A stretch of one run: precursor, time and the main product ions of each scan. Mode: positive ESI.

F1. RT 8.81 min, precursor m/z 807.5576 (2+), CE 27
87.043:21
89.059:100
95.085:29
111.043:23
133.085:96
171.137:325
173.499:115
177.111:36
199.095:22
199.168:73
227.199:999
228.203:39
255.231:27
287.146:26
309.276:197
331.172:32
622.488:71

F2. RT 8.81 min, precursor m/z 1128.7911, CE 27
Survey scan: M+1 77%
148.826:40
148.835:64
148.845:123
148.854:80
148.864:47
148.873:52
178.121:42
199.168:125
227.199:999
255.230:953
283.261:130
306.160:40
370.355:40
521.243:44
551.234:45
881.738:47
923.578:52
965.584:47

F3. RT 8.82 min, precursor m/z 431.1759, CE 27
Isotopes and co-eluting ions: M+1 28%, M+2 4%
431.106:6
431.122:6
431.176:999
431.246:6

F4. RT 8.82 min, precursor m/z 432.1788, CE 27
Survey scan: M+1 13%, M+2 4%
432.110:7
432.124:6
432.179:999
432.249:7

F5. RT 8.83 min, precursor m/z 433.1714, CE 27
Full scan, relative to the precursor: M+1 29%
433.176:999

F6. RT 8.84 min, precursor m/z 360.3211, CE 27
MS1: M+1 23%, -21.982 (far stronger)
81.951:125
172.990:120
342.307:127
360.322:999

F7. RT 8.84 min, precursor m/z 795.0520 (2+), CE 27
89.059:225
133.085:243
148.842:103
148.852:59
173.500:116
177.111:61
184.072:195
199.168:80
227.199:999
228.202:150
255.230:461
256.233:64
283.261:910
284.265:117
311.293:92
611.463:194
726.502:63
735.454:203

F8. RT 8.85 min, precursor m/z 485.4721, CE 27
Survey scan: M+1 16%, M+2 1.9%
88.075:5
133.100:41
200.200:123
201.203:80
228.231:51
229.234:42
255.230:37
256.234:43
256.262:46
257.265:52
283.261:31
284.265:48
311.292:59
312.296:114
485.473:999

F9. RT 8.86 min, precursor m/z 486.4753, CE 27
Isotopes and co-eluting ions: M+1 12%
133.100:56
134.104:28
200.200:80
201.203:89
202.206:26
228.231:32
229.234:46
256.234:40
256.262:26
257.236:25
257.265:46
258.268:26
284.265:34
285.268:29
311.292:22
312.296:66
313.299:70
486.476:999

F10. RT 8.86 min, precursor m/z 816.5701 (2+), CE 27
86.096:22
173.497:36
184.072:999
227.199:25
283.261:32
782.563:43
816.569:50

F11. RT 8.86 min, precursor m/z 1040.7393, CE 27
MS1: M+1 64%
227.199:998
255.230:999

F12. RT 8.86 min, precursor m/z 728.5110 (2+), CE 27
81.069:38
89.059:222
95.049:38
95.085:47
109.100:47
133.085:236
173.499:130
177.111:68
227.199:999
228.202:48
243.121:65
255.230:752
256.234:50
283.261:969
284.265:57
287.146:46
331.173:44
728.521:119

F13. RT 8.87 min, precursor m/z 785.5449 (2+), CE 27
89.059:108
95.085:54
109.100:45
117.069:33
131.084:35
133.085:124
171.137:302
173.498:178
177.111:38
184.072:128
199.168:108
227.199:999
228.202:48
243.121:32
309.277:310
359.256:84
360.259:128
644.471:452

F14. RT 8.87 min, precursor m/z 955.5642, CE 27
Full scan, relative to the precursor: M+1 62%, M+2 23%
105.885:51
148.825:52
148.835:96
148.845:131
148.854:83
148.864:63
148.873:45
167.171:43
227.199:57
239.904:54
253.968:57
344.373:48
469.262:60
551.266:47
592.410:49
751.516:519
893.649:52
955.564:999

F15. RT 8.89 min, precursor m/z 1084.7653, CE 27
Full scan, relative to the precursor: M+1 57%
199.168:82
227.199:901
255.230:999
283.261:97

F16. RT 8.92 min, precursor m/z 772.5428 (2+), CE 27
89.059:22
133.085:32
173.504:27
184.072:999
227.199:98
255.230:52
283.261:103
772.544:297

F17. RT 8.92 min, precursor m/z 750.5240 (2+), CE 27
89.059:195
95.085:47
133.085:247
155.069:47
173.502:199
177.111:81
184.072:61
199.168:75
227.199:934
228.202:59
243.122:57
255.230:555
256.233:47
283.261:999
284.265:54
287.148:48
311.292:89
331.173:52

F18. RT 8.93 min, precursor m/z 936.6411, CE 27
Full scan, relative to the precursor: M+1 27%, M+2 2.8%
179.106:999
219.173:188
263.162:533
415.173:434
416.176:499
417.177:220
471.235:304
472.238:357
473.241:219
527.297:267
528.300:457
529.303:332
565.232:185
620.289:198
621.294:183
732.494:397
845.513:214
901.577:346

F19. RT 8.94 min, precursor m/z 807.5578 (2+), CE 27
89.059:100
95.085:44
133.085:123
148.837:63
148.846:70
171.137:376
173.504:62
177.111:37
184.072:48
199.168:93
227.199:999
228.203:39
255.230:69
309.277:203
375.198:41
387.128:43
622.488:62
666.455:97

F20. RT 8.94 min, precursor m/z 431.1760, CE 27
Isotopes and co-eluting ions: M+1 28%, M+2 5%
431.106:6
431.176:999
431.246:6

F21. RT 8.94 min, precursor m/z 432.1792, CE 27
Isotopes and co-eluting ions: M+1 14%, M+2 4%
432.110:7
432.123:6
432.179:999
432.249:7

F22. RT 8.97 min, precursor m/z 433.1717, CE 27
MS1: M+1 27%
148.837:6
148.846:6
167.069:22
433.177:999

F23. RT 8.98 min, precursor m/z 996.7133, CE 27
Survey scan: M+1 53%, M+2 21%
227.199:962
255.230:999

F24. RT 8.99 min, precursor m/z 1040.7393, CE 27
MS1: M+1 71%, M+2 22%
199.168:94
227.199:999
255.230:954
283.261:105

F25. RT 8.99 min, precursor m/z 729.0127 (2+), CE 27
81.058:65
87.044:58
89.059:243
95.085:58
133.085:236
155.069:47
173.502:209
177.111:65
199.168:61
227.199:997
228.202:133
255.230:664
256.234:105
283.261:999
284.264:185
287.147:47
311.292:52
331.173:43

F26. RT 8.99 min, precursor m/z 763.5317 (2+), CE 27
89.059:95
95.085:37
111.043:24
133.085:127
171.137:317
173.504:64
177.111:40
184.072:42
199.168:69
227.199:999
228.203:69
255.230:33
287.147:29
309.277:318
408.795:25
419.298:22
763.530:242
1450.229:22

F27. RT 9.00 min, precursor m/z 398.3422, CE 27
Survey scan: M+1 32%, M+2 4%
81.070:14
83.085:14
95.085:23
97.101:17
109.101:19
123.116:14
149.022:13
314.249:16
354.317:19
381.370:584
382.311:122
398.342:999

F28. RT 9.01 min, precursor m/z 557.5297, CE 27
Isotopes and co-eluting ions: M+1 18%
256.262:96
257.265:82
283.261:7
284.265:6
284.293:6
285.296:8
539.520:24
557.529:999

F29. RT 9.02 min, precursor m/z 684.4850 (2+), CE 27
89.059:196
95.085:92
109.101:83
129.065:112
133.085:235
184.072:210
227.126:110
227.199:999
255.230:775
256.233:81
283.261:942
287.147:88
339.287:145
351.250:78
409.303:76
410.306:107
666.547:88
684.492:299

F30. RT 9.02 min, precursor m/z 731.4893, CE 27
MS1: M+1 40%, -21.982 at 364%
184.072:37
192.106:11
214.176:10
278.217:10
287.717:11
287.937:10
363.408:10
451.251:297
495.276:10
590.481:44
731.487:999

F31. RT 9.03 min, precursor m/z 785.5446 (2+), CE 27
89.059:156
91.054:67
95.085:62
133.085:141
171.137:369
173.495:83
173.504:117
177.111:46
184.072:320
199.168:68
227.199:999
228.203:45
255.230:69
309.277:274
359.255:79
360.259:126
599.490:46
644.472:396

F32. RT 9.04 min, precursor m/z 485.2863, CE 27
91.054:49
111.080:28
133.100:999
149.095:63
153.090:33
171.100:39
200.200:254
201.203:163
228.231:225
229.234:199
255.230:142
256.234:149
256.262:200
257.265:194
283.261:135
284.264:209
311.292:129
312.296:232

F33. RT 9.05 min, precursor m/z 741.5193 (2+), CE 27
89.059:131
95.085:50
109.100:47
133.085:117
171.137:274
173.503:108
199.168:84
227.199:999
228.202:47
255.230:37
279.230:63
306.277:215
307.280:189
309.277:331
337.272:75
338.275:99
600.502:152
673.498:64

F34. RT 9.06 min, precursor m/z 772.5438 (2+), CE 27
173.499:67
184.072:999
227.199:57
255.230:37
279.230:31
283.261:43
772.544:276

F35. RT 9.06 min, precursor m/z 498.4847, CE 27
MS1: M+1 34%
88.075:5
90.976:6
148.841:7
158.963:11
226.950:19
241.214:8
242.246:72
255.230:33
256.262:242
269.245:205
270.277:42
274.271:10
283.261:59
284.293:7
498.485:999

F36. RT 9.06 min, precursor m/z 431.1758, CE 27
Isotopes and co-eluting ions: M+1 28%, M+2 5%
90.976:5
158.963:7
431.176:999

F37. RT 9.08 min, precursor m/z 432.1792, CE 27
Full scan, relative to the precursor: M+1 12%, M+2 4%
432.110:7
432.123:5
432.179:999
432.248:7

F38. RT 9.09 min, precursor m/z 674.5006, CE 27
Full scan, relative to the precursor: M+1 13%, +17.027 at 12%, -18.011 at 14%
89.059:13
133.085:10
184.072:382
185.076:43
335.217:61
336.220:64
337.233:24
338.237:20
391.243:19
392.246:23
393.285:9
394.259:8
407.211:10
454.802:9
474.320:9
674.500:999

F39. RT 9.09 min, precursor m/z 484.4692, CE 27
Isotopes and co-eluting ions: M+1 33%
88.075:5
102.091:5
200.199:144
218.210:6
228.231:135
246.241:6
255.230:101
256.262:129
283.261:109
311.292:123
484.469:999

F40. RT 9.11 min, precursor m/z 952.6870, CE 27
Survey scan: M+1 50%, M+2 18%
199.168:22
227.199:985
255.230:999
283.261:26

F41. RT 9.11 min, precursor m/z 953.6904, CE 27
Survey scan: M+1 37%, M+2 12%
111.043:21
155.069:23
171.137:26
199.168:45
227.199:999
228.202:343
255.230:928
256.233:392
283.262:25

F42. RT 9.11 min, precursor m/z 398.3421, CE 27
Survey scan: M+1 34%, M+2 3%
81.069:11
83.085:13
95.085:24
97.101:12
109.101:17
121.101:11
123.116:13
135.116:9
149.022:24
314.249:16
345.350:11
354.316:18
381.370:400
382.311:126
398.342:999

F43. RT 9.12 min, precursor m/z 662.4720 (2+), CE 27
89.059:158
95.085:96
129.065:129
130.049:159
133.085:215
147.075:137
173.496:105
173.506:65
177.111:52
184.072:100
199.095:69
227.199:999
228.202:64
243.121:55
255.230:646
283.261:925
284.264:82
331.173:63

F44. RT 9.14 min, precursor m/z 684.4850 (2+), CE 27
89.059:251
95.085:91
129.065:72
133.085:207
173.502:291
184.072:430
227.126:69
227.199:911
243.121:81
255.230:552
283.261:999
284.264:75
287.146:61
311.292:69
339.287:125
543.437:136
615.493:71
684.489:272

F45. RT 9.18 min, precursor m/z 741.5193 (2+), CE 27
89.059:116
95.085:82
109.100:114
133.085:186
171.137:366
173.500:395
184.072:179
227.199:999
255.231:84
263.235:108
279.230:91
306.277:177
307.281:220
309.276:294
337.270:112
338.274:99
600.502:209
673.497:143

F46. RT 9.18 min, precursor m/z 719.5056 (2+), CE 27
89.059:119
95.049:44
95.085:55
133.085:123
155.069:43
171.137:310
173.302:39
173.497:187
184.072:242
199.168:62
227.199:999
228.202:37
255.230:62
309.276:359
348.628:41
441.278:44
719.497:83
1057.021:36

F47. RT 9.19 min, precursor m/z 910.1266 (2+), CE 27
89.059:62
133.085:53
148.837:31
148.847:24
171.137:142
199.168:146
227.199:999
228.202:278
255.230:713
256.233:300

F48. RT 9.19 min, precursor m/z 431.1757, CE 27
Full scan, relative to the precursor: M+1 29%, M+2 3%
90.976:12
158.963:18
226.950:7
431.176:999

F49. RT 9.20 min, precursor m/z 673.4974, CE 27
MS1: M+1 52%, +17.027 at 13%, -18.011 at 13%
86.096:7
89.059:11
133.085:9
184.072:321
335.217:114
337.232:59
339.287:13
391.243:50
393.258:14
533.375:9
673.496:999

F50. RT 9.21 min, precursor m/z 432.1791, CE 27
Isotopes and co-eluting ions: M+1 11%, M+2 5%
89.059:7
133.085:5
432.179:999

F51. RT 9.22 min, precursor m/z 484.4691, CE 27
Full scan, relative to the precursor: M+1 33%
200.200:155
218.210:6
228.231:124
246.241:6
255.230:102
256.262:131
283.261:98
311.292:121
484.469:999

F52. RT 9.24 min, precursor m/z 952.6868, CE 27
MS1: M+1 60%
199.168:81
227.199:979
255.230:999
274.967:22
283.261:112

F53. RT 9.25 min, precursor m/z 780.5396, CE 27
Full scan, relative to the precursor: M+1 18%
86.096:33
124.999:26
184.072:999
185.076:243
186.076:87
639.492:43

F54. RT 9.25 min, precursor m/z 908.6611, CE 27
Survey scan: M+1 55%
199.168:32
227.199:999
255.230:975
283.261:40
337.271:21
338.275:22

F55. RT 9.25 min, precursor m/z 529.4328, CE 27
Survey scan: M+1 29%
81.069:162
95.085:228
103.854:154
132.124:130
133.100:167
148.827:242
148.835:231
148.845:425
148.854:223
148.862:204
148.871:146
172.824:151
227.199:217
255.230:285
328.926:147
369.035:163
510.764:173
529.438:999

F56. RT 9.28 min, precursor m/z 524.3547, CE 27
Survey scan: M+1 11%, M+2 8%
148.824:497
148.832:478
148.840:954
148.849:796
148.858:321
184.072:999
395.169:509
481.346:331
493.087:339
513.445:310
513.876:302
524.357:314

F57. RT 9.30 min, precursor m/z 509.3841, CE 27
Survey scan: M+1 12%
81.069:51
83.010:40
95.085:29
107.085:23
108.851:20
123.116:22
129.990:24
153.079:27
210.028:23
257.842:25
337.975:27
344.875:23
407.712:25
447.357:68
448.359:170
449.363:999
509.383:716

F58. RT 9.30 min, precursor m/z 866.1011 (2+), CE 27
87.043:35
89.059:104
109.100:24
133.085:100
171.137:308
172.140:30
173.504:97
177.111:35
199.168:347
200.171:21
227.199:999
228.202:163
255.230:566
256.233:138
309.276:62

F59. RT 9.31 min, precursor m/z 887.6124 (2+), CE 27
89.059:111
95.085:64
133.085:168
148.829:73
148.838:149
148.847:116
148.857:70
171.137:619
173.500:199
199.168:396
227.199:999
255.230:632
309.276:99
434.323:66
751.518:136
973.403:62
1024.354:59
1559.133:58

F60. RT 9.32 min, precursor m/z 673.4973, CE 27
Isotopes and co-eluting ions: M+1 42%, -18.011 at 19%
86.096:8
184.072:337
335.217:125
337.233:66
339.287:13
391.243:48
393.258:22
533.377:8
673.497:999

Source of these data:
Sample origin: Helicoverpa armigera
Acquired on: Thermo Fusion Tribrid Orbitrap
Material: whole larvae
Treatment: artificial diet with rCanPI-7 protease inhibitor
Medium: artificial diet
Time: late response (48 h)
Method: positive mode
Sample: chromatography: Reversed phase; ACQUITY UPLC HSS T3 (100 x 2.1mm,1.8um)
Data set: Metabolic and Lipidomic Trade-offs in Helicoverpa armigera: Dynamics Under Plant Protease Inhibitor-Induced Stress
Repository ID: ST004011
